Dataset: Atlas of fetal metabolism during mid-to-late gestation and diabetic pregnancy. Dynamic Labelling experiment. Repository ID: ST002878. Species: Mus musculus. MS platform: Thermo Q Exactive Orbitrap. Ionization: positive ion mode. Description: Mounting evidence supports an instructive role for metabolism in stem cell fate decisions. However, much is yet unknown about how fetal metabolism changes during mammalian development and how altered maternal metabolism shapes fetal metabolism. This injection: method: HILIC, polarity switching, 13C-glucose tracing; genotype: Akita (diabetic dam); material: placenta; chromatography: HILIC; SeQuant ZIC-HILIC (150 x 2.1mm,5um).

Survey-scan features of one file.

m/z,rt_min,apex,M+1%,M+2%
527.2496,13.00,8.8e4,20,-
148.1094,13.00,6.0e4,-,-
185.0681,13.00,5.3e4,-,-
212.0837,13.00,4.4e4,-,-
399.1549,13.00,4.3e4,-,-
85.0844,13.00,4.0e4,-,-
207.0500,13.00,3.8e4,-,-
212.1050,13.00,3.3e4,-,-
214.6462,13.00,2.8e4,-,-
465.1264,13.00,2.6e4,-,-
212.1028,13.00,2.5e4,-,-
385.0271,13.00,1.9e4,-,-
363.0451,13.00,1.9e4,-,-
315.1989,13.00,1.8e4,-,-
131.0831,13.00,1.6e4,-,-
502.9962,13.00,1.4e4,-,-
111.0918,13.00,1.2e4,-,-
273.0673,13.00,1.2e4,-,-
695.3362,13.00,1.1e4,-,-
247.0422,13.00,1.1e4,-,-
633.2124,13.00,1.0e4,-,-
152.0677,13.00,1.0e4,-,-
375.1362,13.00,9.8e3,-,-
189.0809,13.00,9.7e3,-,-
285.0681,13.00,9.6e3,-,-
307.0500,13.00,7.0e3,-,-
85.0651,13.00,7.0e3,-,-
212.1114,13.00,6.9e3,-,-
289.0524,13.00,6.7e3,-,-
369.0546,13.00,6.0e3,-,-
333.0158,13.00,6.0e3,-,-
202.6465,13.00,5.9e3,-,-
313.0136,13.00,5.9e3,-,-
620.9647,13.00,5.8e3,-,-
187.1071,13.00,5.6e3,-,-
124.1119,13.00,5.5e3,-,-
225.0895,13.00,5.4e3,-,-
138.0658,13.00,5.1e3,-,-
340.1884,13.00,5.0e3,-,-
490.9945,13.00,4.4e3,-,-
124.0868,13.00,4.2e3,-,-
213.1477,13.00,3.6e3,-,-
606.9267,13.00,3.4e3,-,-
167.1426,13.00,3.3e3,-,-
297.0398,13.06,2.8e4,-,-
337.0319,13.06,2.0e4,-,-
147.1045,13.06,1.8e4,-,-
216.0656,13.06,1.1e4,-,-
130.0788,13.06,1.0e4,-,-
144.9926,13.06,9.2e3,-,-
481.0139,13.06,6.5e3,-,-
147.1325,13.06,6.4e3,-,-
157.0856,13.06,5.7e3,-,-
389.0108,13.06,5.6e3,-,-
424.1446,13.06,5.4e3,-,-
130.0649,13.06,5.0e3,-,-
155.0810,13.06,4.6e3,-,-
223.1683,13.06,4.3e3,-,-
227.1998,13.06,3.8e3,-,-
141.1019,13.06,3.6e3,-,-
128.0704,13.11,3.9e4,-,-
403.0033,13.11,1.2e4,-,-
203.1497,13.11,1.1e4,-,-
149.0957,13.11,4.0e3,-,-
213.1226,13.11,3.6e3,-,-
112.1083,13.17,1.1e4,-,-
99.0918,13.17,4.6e3,-,-
362.8962,13.17,2.9e3,-,-
123.9642,13.17,2.9e3,-,-
442.9955,13.22,4.1e3,-,-
185.1278,13.28,1.6e4,-,-
335.1561,13.28,3.9e3,-,-
388.2522,13.28,3.7e3,-,-
137.0246,13.28,3.4e3,-,-
406.2009,13.28,3.3e3,-,-
369.2480,13.33,1.5e4,-,-
140.9711,13.33,5.5e3,-,-
174.1233,13.38,8.7e3,-,-
344.8907,13.38,6.6e3,-,-
280.9824,13.38,4.3e3,-,-
274.9928,13.38,3.9e3,-,-
240.1696,13.38,3.8e3,-,-
240.9175,13.38,3.4e3,-,-
357.2481,13.44,4.6e4,18,-
179.1279,13.44,4.2e4,20,-
137.0706,13.44,4.2e3,-,-
151.0863,13.44,3.5e3,-,-
136.0212,13.49,4.9e4,-,-
234.9169,13.49,3.6e4,-,-
146.1648,13.49,2.6e4,-,-
168.9456,13.49,2.3e4,-,-
104.1018,13.49,2.0e4,-,-
180.1012,13.49,5.2e3,-,-
154.1221,13.49,4.5e3,-,-
157.1080,13.55,4.9e4,-,-
235.0560,13.55,1.1e4,-,-
250.8908,13.55,8.5e3,-,-
113.1091,13.55,8.1e3,-,-
131.1288,13.55,8.0e3,-,-
260.1708,13.55,7.1e3,-,-
365.0379,13.55,6.0e3,-,-
322.8654,13.55,5.9e3,-,-
426.8385,13.55,4.4e3,-,-
219.0820,13.60,8.9e4,-,-
386.2051,13.60,8.3e4,17,-
175.1080,13.60,4.8e4,-,-
179.0895,13.60,2.7e4,-,-
219.1080,13.60,2.7e4,-,-
114.1025,13.60,2.6e4,-,-
175.1058,13.60,2.3e4,-,-
241.0637,13.60,1.8e4,-,-
253.0954,13.60,1.5e4,-,-
325.0455,13.60,1.3e4,-,-
259.0743,13.60,1.1e4,-,-
180.0735,13.60,1.1e4,-,-
213.0741,13.60,1.0e4,-,-
73.0652,13.60,9.0e3,-,-
124.0391,13.60,8.9e3,-,-
226.9036,13.60,8.5e3,-,-
165.0905,13.60,6.3e3,-,-
290.8829,13.60,5.9e3,-,-
183.1376,13.60,5.3e3,-,-
153.0654,13.60,5.2e3,-,-
164.9200,13.60,5.0e3,-,-
146.9252,13.60,5.0e3,-,-
87.0444,13.60,4.7e3,-,-
105.0700,13.60,4.4e3,-,-
175.1247,13.66,8.9e4,-,-
70.0649,13.66,2.7e4,-,-
274.9092,13.66,2.2e4,-,-
175.1310,13.66,1.7e4,-,-
148.0963,13.66,1.1e4,-,-
340.8805,13.66,9.4e3,-,-
104.0950,13.66,9.0e3,-,-
391.0507,13.66,8.7e3,-,-
326.8800,13.66,7.1e3,-,-
158.0891,13.66,6.7e3,-,-
420.3169,13.66,5.2e3,-,-
163.0385,13.66,4.6e3,-,-
96.0639,13.66,4.5e3,-,-
152.1066,13.66,4.0e3,-,-
104.1115,13.71,8.8e4,-,-
104.1036,13.71,8.7e4,-,-
105.1041,13.71,5.2e4,-,-
300.8838,13.71,8.7e3,-,-
242.9064,13.71,7.8e3,-,-
148.1133,13.71,7.8e3,-,-
131.1005,13.71,6.9e3,-,-
202.9330,13.71,6.0e3,-,-
444.8467,13.71,4.8e3,-,-
300.9270,13.71,4.7e3,-,-
102.1280,13.71,3.8e3,-,-
106.1112,13.76,3.1e4,-,-
283.1738,13.76,6.4e3,-,-
209.0592,13.76,5.1e3,-,-
362.0215,13.76,5.0e3,-,-
193.1581,13.76,4.7e3,-,-
162.0756,13.76,3.6e3,-,-
104.1034,13.82,8.9e4,-,-
104.1099,13.82,8.8e4,-,-
104.1025,13.82,4.0e4,-,-
304.8982,13.82,1.9e4,-,-
382.8751,13.82,1.5e4,-,-
278.9020,13.82,1.1e4,-,-
322.9088,13.82,1.0e4,-,-
128.0816,13.82,7.0e3,-,-
296.0504,13.82,7.0e3,-,-
303.9018,13.82,6.0e3,-,-
299.2568,13.82,4.6e3,-,-
317.9955,13.82,4.1e3,-,-
151.6252,13.87,1.9e4,-,-
131.0810,13.87,4.6e3,-,-
321.9123,13.87,2.7e3,-,-
116.1069,13.93,9.4e3,-,-
112.1080,13.98,1.0e4,-,-
454.8678,14.04,4.9e3,-,-
85.0764,14.04,3.2e3,-,-
126.0217,14.04,2.7e3,-,-
119.0895,14.09,3.3e4,-,-
132.0765,14.09,3.2e4,-,-
204.1224,14.09,2.7e4,-,-
258.1091,14.09,5.5e3,-,-
161.1280,14.15,5.4e3,-,-
175.1470,14.15,2.9e3,-,-
140.9587,14.20,7.8e3,-,-
149.0957,14.20,3.2e3,-,-
153.1017,14.20,2.4e3,-,-
112.1088,14.26,8.4e3,-,-
399.1426,14.26,4.2e3,-,-
445.1625,14.26,2.5e3,-,-
184.9194,14.31,4.2e3,-,-
388.2522,14.31,3.9e3,-,-
152.0701,14.31,3.2e3,-,-
404.1732,14.37,1.5e4,22,-
123.5941,14.37,6.3e3,-,-
133.0856,14.37,4.3e3,-,-
180.9035,14.37,3.2e3,-,-
253.1789,14.37,3.2e3,-,-
112.1153,14.43,9.5e3,-,-
247.1775,14.43,8.5e3,-,-
